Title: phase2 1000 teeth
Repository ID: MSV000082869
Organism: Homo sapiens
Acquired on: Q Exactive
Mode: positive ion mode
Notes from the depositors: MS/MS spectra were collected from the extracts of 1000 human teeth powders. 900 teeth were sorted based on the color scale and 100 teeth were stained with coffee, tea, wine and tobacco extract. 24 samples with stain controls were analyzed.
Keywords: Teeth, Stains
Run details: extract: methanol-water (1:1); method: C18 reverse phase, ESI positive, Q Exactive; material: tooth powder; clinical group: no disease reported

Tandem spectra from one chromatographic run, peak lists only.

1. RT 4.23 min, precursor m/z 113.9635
79.054:4.7 81.996:3.3 86.060:25.6 90.948:100.0 91.001:14.1 91.057:7.7 96.081:4.2 108.958:29.5
113.964:42.4

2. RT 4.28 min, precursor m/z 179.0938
107.073:7.4 134.060:79.2 134.096:3.1 150.055:6.2 151.063:100.0 164.071:6.3 179.094:40.7

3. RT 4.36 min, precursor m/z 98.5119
77.999:9.4 81.045:3.0 87.004:100.0 90.948:12.6 96.009:8.9

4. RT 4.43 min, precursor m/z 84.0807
84.045:100.0 84.081:66.9

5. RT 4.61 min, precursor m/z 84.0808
84.045:100.0 84.081:60.9

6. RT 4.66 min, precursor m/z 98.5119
77.999:3.7 81.045:5.5 81.070:3.4 82.029:3.8 87.004:100.0 90.948:14.1 96.010:4.5

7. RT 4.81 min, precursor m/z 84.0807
84.044:100.0 84.056:16.7 84.081:71.8

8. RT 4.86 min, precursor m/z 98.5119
77.999:4.2 81.045:7.6 87.004:100.0 90.948:20.1

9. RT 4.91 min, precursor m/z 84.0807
84.045:100.0 84.056:12.6 84.081:75.9

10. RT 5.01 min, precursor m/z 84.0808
84.045:100.0 84.055:18.1 84.081:73.0

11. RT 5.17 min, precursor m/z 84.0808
84.045:100.0 84.056:16.3 84.081:64.6

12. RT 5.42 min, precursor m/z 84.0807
82.571:3.2 84.081:100.0

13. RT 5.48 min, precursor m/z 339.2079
227.083:56.7 283.145:100.0 339.209:10.2

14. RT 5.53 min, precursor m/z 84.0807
84.044:100.0 84.056:23.3 84.081:92.4

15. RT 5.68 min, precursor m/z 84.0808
84.044:100.0 84.056:14.2 84.081:82.1 84.374:2.6

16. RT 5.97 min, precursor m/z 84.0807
83.007:1.2 84.045:100.0 84.081:38.5

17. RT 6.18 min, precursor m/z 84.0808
81.930:3.9 84.081:100.0

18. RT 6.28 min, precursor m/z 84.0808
84.045:100.0 84.056:14.3 84.081:38.5

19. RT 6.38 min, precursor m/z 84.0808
84.045:100.0 84.055:14.7 84.081:56.6

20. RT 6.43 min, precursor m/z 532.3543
91.054:3.3 119.086:100.0 120.089:36.0 133.065:13.7 134.068:5.0 263.047:3.9 319.109:8.3 375.172:20.7
431.234:9.0 487.297:6.6 532.355:6.5

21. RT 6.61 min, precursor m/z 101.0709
101.035:11.2 101.071:100.0 101.079:14.2 101.107:3.9

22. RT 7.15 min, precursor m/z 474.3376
81.070:23.5 93.070:15.1 95.085:21.9 97.065:13.6 105.070:14.0 107.085:29.6 109.101:34.9 119.085:21.7
121.101:22.3 123.117:13.7 133.101:16.3 135.117:19.8 145.101:12.1 147.117:24.9 149.132:12.8 159.117:15.5
200.952:15.3 474.336:100.0

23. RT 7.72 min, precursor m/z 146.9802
105.954:14.0 123.964:100.0 146.980:10.4

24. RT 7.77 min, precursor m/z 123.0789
82.053:100.0 123.080:10.3

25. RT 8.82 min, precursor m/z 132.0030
77.888:3.2 86.097:12.3 88.004:100.0 89.002:34.6 90.977:41.0 97.009:66.9 98.007:22.9 100.014:4.2
115.964:36.8 117.960:6.2 121.966:15.7

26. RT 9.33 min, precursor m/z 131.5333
86.096:5.2 88.004:100.0 90.977:31.4 97.010:61.6 100.013:4.4 106.015:4.4 111.020:12.4 115.964:36.4
116.972:4.8 121.966:18.0

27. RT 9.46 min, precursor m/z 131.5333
86.096:13.1 88.004:100.0 90.977:45.3 97.010:68.6 111.020:4.3 115.964:39.2 116.972:6.4 121.966:19.6

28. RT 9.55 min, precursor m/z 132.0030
86.096:6.3 88.004:100.0 89.002:39.9 90.977:61.0 97.010:64.7 98.007:15.5 106.015:3.8 115.964:31.2
117.959:6.2 121.966:27.5

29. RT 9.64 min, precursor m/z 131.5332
86.096:4.9 88.004:100.0 90.977:26.3 97.010:59.7 106.015:3.9 111.020:4.0 115.964:36.1 116.972:4.0
121.966:21.8

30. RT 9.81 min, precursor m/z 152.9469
79.997:8.6 88.004:21.9 88.952:20.0 88.969:5.2 89.002:85.6 97.010:8.7 98.007:50.4 100.014:43.5
101.011:8.6 109.020:6.9 111.968:100.0 112.018:25.2 115.964:7.8 117.959:22.9 129.979:46.2 130.017:11.2
135.970:16.1 140.975:10.9

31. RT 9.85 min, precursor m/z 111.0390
79.018:9.6 87.004:22.3 88.004:100.0 97.010:48.7

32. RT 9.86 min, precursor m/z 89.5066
77.999:8.0 87.004:100.0

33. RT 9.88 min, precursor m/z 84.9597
84.911:3.8 84.960:100.0 85.040:10.1 85.048:3.6 85.065:1.2 85.076:9.2 85.084:1.8
